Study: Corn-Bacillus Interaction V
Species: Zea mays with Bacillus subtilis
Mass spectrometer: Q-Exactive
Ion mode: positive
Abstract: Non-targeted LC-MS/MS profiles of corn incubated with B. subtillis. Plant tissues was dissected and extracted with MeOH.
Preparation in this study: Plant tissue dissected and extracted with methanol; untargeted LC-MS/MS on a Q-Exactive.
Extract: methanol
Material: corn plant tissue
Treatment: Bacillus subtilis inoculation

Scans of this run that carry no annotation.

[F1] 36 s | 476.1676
BEGIN PEAKS
476.1676, 999
314.1139, 395
356.1253, 383
237.0848, 283
183.0770, 117
357.1281, 89
326.1149, 81
315.1228, 66
357.0343, 50
238.0910, 41
297.0919, 39
209.0560, 38
440.1515, 37
316.1183, 20
END PEAKS

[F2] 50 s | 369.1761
BEGIN PEAKS
369.1757, 999
162.0552, 696
339.1636, 323
208.0610, 247
190.0508, 219
85.0295, 99
124.0881, 49
282.1456, 47
252.0766, 46
127.0404, 41
110.0722, 35
253.0784, 33
124.9807, 25
245.1852, 22
END PEAKS

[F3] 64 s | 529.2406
BEGIN PEAKS
188.0707, 999
205.0976, 281
146.0621, 230
189.0741, 135
206.1036, 60
140.0702, 54
END PEAKS

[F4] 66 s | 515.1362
BEGIN PEAKS
515.1352, 999
188.0711, 169
140.0682, 150
162.0560, 128
263.1161, 115
146.0620, 104
252.0979, 57
190.0513, 40
192.0763, 32
318.0597, 28
392.1588, 27
205.0993, 26
208.0629, 23
97.0293, 19
END PEAKS

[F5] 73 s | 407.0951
BEGIN PEAKS
407.0947, 999
116.0713, 60
86.0974, 58
384.8212, 53
262.0759, 51
136.0774, 50
162.0237, 47
116.0170, 44
363.0453, 44
END PEAKS

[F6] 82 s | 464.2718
BEGIN PEAKS
344.2299, 999
243.1446, 224
128.1073, 218
345.2326, 200
326.2242, 156
172.1108, 128
130.0882, 100
140.0699, 98
189.1368, 91
428.2565, 85
464.2719, 53
302.2195, 37
346.2406, 32
215.1161, 30
END PEAKS

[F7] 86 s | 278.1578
BEGIN PEAKS
218.0816, 999
219.0849, 411
190.0865, 360
278.1579, 305
149.0746, 257
132.0446, 132
191.0900, 122
146.0603, 122
261.1270, 84
102.0373, 67
131.0638, 62
220.0870, 46
87.0443, 39
86.0966, 36
END PEAKS

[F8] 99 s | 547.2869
BEGIN PEAKS
547.2853, 999
308.1577, 115
430.2501, 45
234.1242, 26
431.2554, 13
177.0564, 12
140.0691, 10
445.3311, 8
379.2010, 8
478.7725, 8
195.9714, 7
153.0267, 7
449.8478, 7
389.1798, 7
END PEAKS

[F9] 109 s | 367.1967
BEGIN PEAKS
177.0547, 999
367.1958, 799
145.0284, 317
83.0494, 207
136.0759, 159
86.0966, 121
120.0822, 82
170.0945, 58
157.1357, 58
207.0668, 55
157.0871, 47
84.0450, 36
350.2066, 36
175.0981, 34
END PEAKS

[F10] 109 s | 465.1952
BEGIN PEAKS
86.0970, 999
170.0941, 649
85.0290, 591
140.0699, 570
120.0821, 546
136.0769, 385
173.1302, 338
100.1254, 292
END PEAKS

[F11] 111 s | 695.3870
BEGIN PEAKS
695.3854, 999
498.3057, 141
499.3106, 50
635.3660, 44
162.0552, 35
485.2579, 26
388.2018, 20
190.0521, 11
582.3101, 9
208.0635, 9
636.3828, 8
385.2269, 7
486.2541, 6
500.3200, 6
END PEAKS

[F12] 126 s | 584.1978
BEGIN PEAKS
584.1952, 999
140.0681, 120
504.1791, 67
502.1620, 66
86.0973, 35
177.0561, 34
445.1372, 22
199.1098, 19
172.9637, 18
312.1937, 18
110.0721, 18
161.0614, 17
128.0428, 17
294.8798, 14
END PEAKS

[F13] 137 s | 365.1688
BEGIN PEAKS
365.1686, 999
201.0370, 143
283.1021, 100
266.0999, 28
192.0632, 27
284.1062, 18
178.0475, 14
122.0575, 13
97.0270, 13
209.0689, 13
202.0405, 11
147.0439, 11
128.0442, 10
86.0972, 7
END PEAKS

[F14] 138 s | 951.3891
BEGIN PEAKS
147.0441, 999
162.0573, 303
204.1021, 289
951.3878, 116
148.0475, 97
190.0501, 88
119.0493, 85
600.3033, 58
454.2581, 42
END PEAKS

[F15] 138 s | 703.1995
BEGIN PEAKS
162.0550, 999
190.0499, 356
208.0605, 214
163.0585, 94
109.0284, 90
316.0813, 71
270.0759, 62
334.0916, 53
127.0390, 44
191.0531, 41
298.0704, 34
END PEAKS

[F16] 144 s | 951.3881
BEGIN PEAKS
147.0441, 999
204.1020, 514
162.0550, 376
789.3350, 183
292.2014, 164
190.0498, 122
790.3386, 105
438.2397, 97
951.3825, 87
148.0474, 87
274.1912, 79
119.0491, 78
203.1177, 69
205.1083, 58
END PEAKS

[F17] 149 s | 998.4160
BEGIN PEAKS
177.0548, 999
145.0304, 270
234.1124, 248
162.0551, 100
178.0607, 99
207.0685, 80
147.0460, 75
204.1049, 73
660.3295, 71
484.2729, 66
498.2695, 64
998.4290, 64
117.0347, 57
460.2304, 57
END PEAKS

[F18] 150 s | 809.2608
BEGIN PEAKS
162.0551, 999
146.0601, 934
174.0550, 482
190.0499, 453
192.0685, 302
109.0285, 202
208.0609, 189
316.0821, 183
127.0407, 142
254.0813, 112
300.0924, 99
163.0606, 99
147.0655, 98
147.0460, 83
END PEAKS

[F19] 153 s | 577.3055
BEGIN PEAKS
140.0682, 999
177.0545, 141
162.0572, 103
89.0598, 61
141.0717, 55
133.0861, 52
110.0727, 48
209.1429, 48
237.1390, 36
147.0457, 35
86.0974, 32
END PEAKS

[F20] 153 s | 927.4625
BEGIN PEAKS
460.2206, 999
490.2311, 912
461.2239, 301
491.2345, 286
462.2271, 30
END PEAKS

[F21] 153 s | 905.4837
BEGIN PEAKS
438.2388, 999
204.1021, 980
468.2493, 925
147.0441, 842
177.0548, 841
292.2016, 826
234.1127, 492
322.2126, 360
162.0572, 348
469.2524, 334
439.2512, 274
490.2327, 255
275.1787, 207
207.0683, 204
END PEAKS

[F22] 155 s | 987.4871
BEGIN PEAKS
490.2312, 999
520.2419, 847
491.2343, 329
521.2449, 270
162.0550, 58
344.1937, 38
END PEAKS

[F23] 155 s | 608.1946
BEGIN PEAKS
162.0551, 999
190.0499, 376
109.0285, 206
208.0606, 206
140.0682, 154
163.0586, 101
316.0813, 97
270.0760, 90
177.0550, 82
127.0406, 68
81.0337, 58
478.1341, 56
85.0285, 52
334.0921, 47
END PEAKS

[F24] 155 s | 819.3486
BEGIN PEAKS
162.0551, 999
177.0547, 889
147.0441, 871
234.1126, 597
819.3466, 469
468.2488, 313
520.2432, 302
204.1018, 291
190.0498, 262
322.2125, 232
145.0283, 214
292.2017, 177
521.2454, 160
208.0639, 125
END PEAKS

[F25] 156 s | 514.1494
BEGIN PEAKS
162.0551, 999
190.0499, 337
208.0605, 216
109.0285, 160
163.0585, 102
127.0405, 54
81.0337, 46
270.0764, 45
316.0820, 41
85.0285, 40
191.0534, 39
334.0920, 38
97.0285, 34
209.0638, 31
END PEAKS

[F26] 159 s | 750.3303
BEGIN PEAKS
147.0441, 999
177.0546, 948
204.1022, 596
750.3259, 492
162.0551, 465
121.0286, 309
145.0289, 264
190.0528, 202
292.2073, 181
468.2585, 161
146.0621, 151
109.0297, 150
178.0605, 135
205.1080, 125
END PEAKS

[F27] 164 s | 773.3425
BEGIN PEAKS
147.0441, 999
204.1021, 449
146.0601, 288
773.3401, 287
162.0548, 117
292.2011, 107
174.0553, 94
148.0476, 92
627.3022, 83
119.0492, 82
438.2393, 75
205.1055, 73
274.1904, 66
203.1184, 61
END PEAKS

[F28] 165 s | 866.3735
BEGIN PEAKS
177.0547, 999
207.0653, 562
234.1125, 454
145.0285, 300
322.2123, 204
866.3717, 203
175.0391, 179
498.2596, 152
178.0580, 114
162.0551, 92
304.2014, 90
233.1285, 80
305.1824, 71
235.1159, 66
END PEAKS

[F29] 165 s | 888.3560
BEGIN PEAKS
888.3534, 999
520.2421, 740
162.0551, 511
521.2444, 235
190.0497, 180
344.1942, 132
177.0547, 123
199.0366, 97
207.0653, 87
208.0639, 85
109.0297, 73
146.0620, 69
163.0603, 56
127.0404, 53
END PEAKS

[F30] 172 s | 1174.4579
BEGIN PEAKS
177.0547, 999
145.0285, 302
234.1125, 295
147.0442, 120
162.0551, 97
178.0582, 92
207.0652, 67
836.3600, 66
322.2123, 57
117.0334, 56
233.1283, 43
498.2706, 37
204.1030, 36
304.2026, 35
END PEAKS
